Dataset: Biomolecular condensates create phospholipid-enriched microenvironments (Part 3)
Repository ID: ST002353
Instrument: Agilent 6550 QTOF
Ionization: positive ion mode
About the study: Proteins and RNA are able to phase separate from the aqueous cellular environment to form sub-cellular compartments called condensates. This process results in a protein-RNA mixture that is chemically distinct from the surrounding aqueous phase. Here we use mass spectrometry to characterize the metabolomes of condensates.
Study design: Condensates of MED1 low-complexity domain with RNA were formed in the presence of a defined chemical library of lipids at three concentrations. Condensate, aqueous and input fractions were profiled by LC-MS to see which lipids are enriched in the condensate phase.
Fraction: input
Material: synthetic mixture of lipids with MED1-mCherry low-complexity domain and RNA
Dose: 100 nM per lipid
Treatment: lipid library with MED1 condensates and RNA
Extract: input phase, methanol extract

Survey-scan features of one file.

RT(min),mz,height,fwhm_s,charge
0.49,469.443,1.5e3,23,-
0.49,552.534,1.4e3,5,-
0.49,470.451,1.4e3,10,-
0.49,155.071,1.3e3,12,-
0.49,159.103,1.2e3,8,-
0.49,97.101,1.2e3,6,-
0.51,260.151,1.5e3,16,-
0.51,526.444,1.4e3,24,-
0.52,136.076,2.1e3,21,-
0.52,321.279,1.5e3,8,-
0.52,225.221,1.3e3,14,-
0.52,497.474,9.1e2,9,-
0.59,171.138,3.6e4,11,-
0.60,209.189,3.6e4,43,-
0.60,952.172,2.7e4,4,-
0.60,433.103,2.6e4,4,-
0.60,149.060,2.6e4,8,-
0.60,191.104,2.5e4,3,-
0.62,872.185,2.5e4,5,-
0.62,299.222,2.2e4,7,-
0.64,199.169,3.0e4,44,-
0.65,308.187,2.6e4,6,-
0.65,299.258,2.4e4,6,-
0.67,203.106,3.1e4,44,-
0.67,280.191,2.7e4,42,-
0.69,236.165,3.5e4,42,-
0.69,253.264,3.3e4,16,-
0.69,239.164,3.1e4,12,-
0.69,354.286,2.4e4,8,-
0.72,641.108,2.9e4,16,-
0.72,196.170,2.8e4,43,-
0.80,224.165,3.0e4,42,-
0.87,370.259,3.4e4,43,-
0.87,171.138,2.6e4,29,-
0.98,934.640,3.7e4,19,1
0.98,239.159,3.4e4,13,-
0.98,706.453,2.6e4,20,-
1.02,492.323,3.7e4,17,-
1.02,341.270,2.5e4,24,-
1.02,903.379,2.5e4,16,-
1.02,452.395,2.0e4,8,-
1.03,372.239,2.9e4,21,-
1.05,325.310,2.0e4,15,-
1.05,374.290,1.9e4,16,-
1.05,482.406,1.9e4,10,-
1.05,438.380,1.8e4,10,-
1.07,249.185,3.0e4,24,-
1.07,327.254,2.8e4,25,-
1.07,496.422,2.5e4,11,-
1.07,314.271,2.5e4,23,-
1.07,308.187,2.3e4,22,-
1.07,300.255,2.2e4,20,-
1.07,424.364,2.2e4,12,-
1.07,372.315,2.1e4,22,-
1.07,336.328,2.1e4,12,-
1.07,510.437,2.1e4,10,-
1.07,346.259,2.1e4,16,-
1.07,197.118,2.0e4,16,-
1.07,358.297,1.8e4,17,-
1.07,305.271,1.8e4,16,-
1.07,388.306,1.7e4,11,-
1.07,279.231,1.7e4,11,-
1.07,476.301,1.6e4,10,-
1.07,381.337,1.6e4,9,-
1.08,239.163,3.6e4,7,-
1.08,468.390,2.9e4,11,-
1.08,355.285,2.6e4,25,-
1.08,339.289,2.6e4,23,-
1.08,309.205,2.0e4,12,-
1.08,281.210,1.9e4,12,-
1.08,316.251,1.8e4,17,-
1.10,323.185,3.0e4,42,-
1.10,342.302,2.0e4,22,-
1.10,281.247,1.8e4,10,-
1.10,254.140,1.7e4,13,-
1.10,332.243,1.7e4,11,-
1.12,297.279,4.0e4,42,-
1.12,299.223,3.1e4,26,-
1.12,315.257,2.7e4,17,-
1.12,251.200,2.2e4,21,-
1.12,259.194,2.0e4,8,-
1.12,355.232,2.0e4,14,-
1.12,585.430,1.8e4,11,-
1.12,272.223,1.8e4,13,-
1.12,357.296,1.8e4,7,-
1.12,219.174,1.7e4,19,-
1.12,554.463,1.7e4,7,-
1.12,165.091,1.6e4,7,-
1.12,279.268,1.6e4,8,-
1.12,302.235,1.6e4,10,-
1.12,208.133,1.4e4,7,-
1.12,264.196,1.4e4,7,-
1.13,257.176,3.5e4,42,-
1.13,342.227,3.2e4,43,-
1.13,267.196,3.1e4,24,-
1.13,246.171,2.7e4,25,-
1.13,309.171,2.6e4,19,-
1.13,223.169,2.5e4,23,-
1.13,349.346,2.4e4,16,-
1.13,330.265,2.3e4,23,-
